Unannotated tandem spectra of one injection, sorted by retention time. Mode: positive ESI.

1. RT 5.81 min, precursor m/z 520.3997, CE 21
major: m/z 102.1279
moderate: m/z 84.0285	115.0183	118.0389	165.1604

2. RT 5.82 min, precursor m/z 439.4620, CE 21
major: m/z 105.8512	280.8985	327.0294

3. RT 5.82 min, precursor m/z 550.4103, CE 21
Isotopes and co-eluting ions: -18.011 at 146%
major: m/z 78.0488	97.1053	205.0758	319.3631	345.1049	414.2683	433.3547

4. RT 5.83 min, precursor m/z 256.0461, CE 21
major: m/z 194.0093	256.0463
minor: m/z 88.0757

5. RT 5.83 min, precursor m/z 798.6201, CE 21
major: m/z 93.0337	108.8611	184.0732	201.0710	226.0427	366.3263	408.2896

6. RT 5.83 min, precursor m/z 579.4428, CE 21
major: m/z 121.0798	136.8750	151.8812

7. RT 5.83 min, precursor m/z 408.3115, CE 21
major: m/z 55.5520	67.4749	74.7895	84.1087	95.7689	127.2632	141.3275	158.9645	165.7020	174.1853

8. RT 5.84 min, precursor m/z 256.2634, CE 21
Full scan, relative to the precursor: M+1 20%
major: m/z 256.2633
minor: m/z 194.0093

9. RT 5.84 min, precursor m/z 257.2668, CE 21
major: m/z 257.2669
minor: m/z 58.0443	164.2096	185.7769	195.0124	196.0054

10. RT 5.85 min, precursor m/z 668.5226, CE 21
major: m/z 413.2656
moderate: m/z 150.0147	152.0974	622.7639

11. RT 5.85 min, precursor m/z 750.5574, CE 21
major: m/z 88.1120	184.0736	750.5569
moderate: m/z 203.0859	413.2657
minor: m/z 154.1732	185.0772	281.9863	301.1407	577.0178

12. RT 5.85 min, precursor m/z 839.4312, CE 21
major: m/z 104.0144	136.8496	212.0767	240.9175	333.2563	413.2674	566.1508	705.0483	830.2577

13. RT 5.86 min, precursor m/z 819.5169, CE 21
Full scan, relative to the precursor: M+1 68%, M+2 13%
major: m/z 429.2399
minor: m/z 149.0330	285.0237	312.0322	332.1996	711.2661

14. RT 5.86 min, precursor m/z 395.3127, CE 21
major: m/z 395.3127
minor: m/z 72.9424	152.0309	201.0452	211.9896	291.1950	321.1548	325.2111	380.3319

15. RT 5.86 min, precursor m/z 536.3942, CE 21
major: m/z 299.0617
moderate: m/z 56.8926	91.1066	235.1836	235.9039	281.0511	399.1875	415.0351	435.9124	533.2863

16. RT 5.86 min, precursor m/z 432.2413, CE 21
major: m/z 432.2434
minor: m/z 50.0737	98.9840	160.0141	284.8536	329.9712	405.4760

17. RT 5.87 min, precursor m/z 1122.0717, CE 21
major: m/z 146.0549	235.0768	524.6029	693.5868	998.6714	1009.9941	1106.1517

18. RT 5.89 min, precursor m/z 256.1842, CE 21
major: m/z 256.1842
minor: m/z 194.0092

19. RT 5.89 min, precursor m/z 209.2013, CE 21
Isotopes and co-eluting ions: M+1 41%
major: m/z 209.2011
moderate: m/z 149.0233
minor: m/z 150.0264	167.0337	191.0703

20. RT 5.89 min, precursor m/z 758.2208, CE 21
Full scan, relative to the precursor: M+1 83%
major: m/z 758.2213
moderate: m/z 184.0732	281.0517	299.0614
minor: m/z 203.0851	355.0698	359.0292	415.0377	429.0891	503.1065

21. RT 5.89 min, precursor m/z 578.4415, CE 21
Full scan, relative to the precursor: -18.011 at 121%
major: m/z 118.9912	203.9008	347.0790	452.7257	494.3228

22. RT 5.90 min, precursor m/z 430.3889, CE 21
major: m/z 60.0808	158.9641
moderate: m/z 203.0849	430.3876
minor: m/z 63.0866	64.9773	98.9841	114.0113	151.8380	311.2939

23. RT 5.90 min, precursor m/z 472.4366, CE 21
major: m/z 102.1277
moderate: m/z 80.9480	414.2689
minor: m/z 82.9094	174.2238	219.2371	231.0004	252.7168	413.2684	425.6504

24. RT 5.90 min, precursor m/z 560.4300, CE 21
major: m/z 170.1540
moderate: m/z 70.0452	158.9642	182.7816	200.1418	236.0763	517.3195

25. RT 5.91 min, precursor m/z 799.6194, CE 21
major: m/z 184.0733
moderate: m/z 428.8757
minor: m/z 106.1210	169.0759	360.4303	448.9661	598.0461	749.6047

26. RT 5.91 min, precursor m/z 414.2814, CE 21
major: m/z 301.1410	302.1446
moderate: m/z 189.0157
minor: m/z 171.0051	190.0194

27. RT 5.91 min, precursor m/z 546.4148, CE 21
major: m/z 156.1381
moderate: m/z 65.0249	100.0005	106.1062	274.1108	334.7075	431.4534	458.2763
minor: m/z 104.0328

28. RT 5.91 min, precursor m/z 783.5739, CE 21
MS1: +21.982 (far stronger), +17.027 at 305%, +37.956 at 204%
major: m/z 393.2973	413.2654
moderate: m/z 184.0735
minor: m/z 178.8017	394.3000	398.4842	471.0505	533.4243	549.2435	572.4690

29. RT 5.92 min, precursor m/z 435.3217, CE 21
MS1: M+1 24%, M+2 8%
major: m/z 435.3242
moderate: m/z 137.9188	201.0193	223.0299	393.7285

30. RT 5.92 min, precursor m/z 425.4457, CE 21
major: m/z 158.9641	369.2793
moderate: m/z 105.8723	145.1574	201.9596

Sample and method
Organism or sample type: Homo sapiens; human cytomegalovirus
Mass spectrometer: Thermo Orbitrap Exploris 240
Sample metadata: material: cultured primary fibroblast cells; treatment: HCMV infection with phosphonoacetic acid; strain: primary human foreskin fibroblasts (HFF); time: 72 hours post infection; dose: 100 ug/mL; method: positive mode, reversed phase C18
Title: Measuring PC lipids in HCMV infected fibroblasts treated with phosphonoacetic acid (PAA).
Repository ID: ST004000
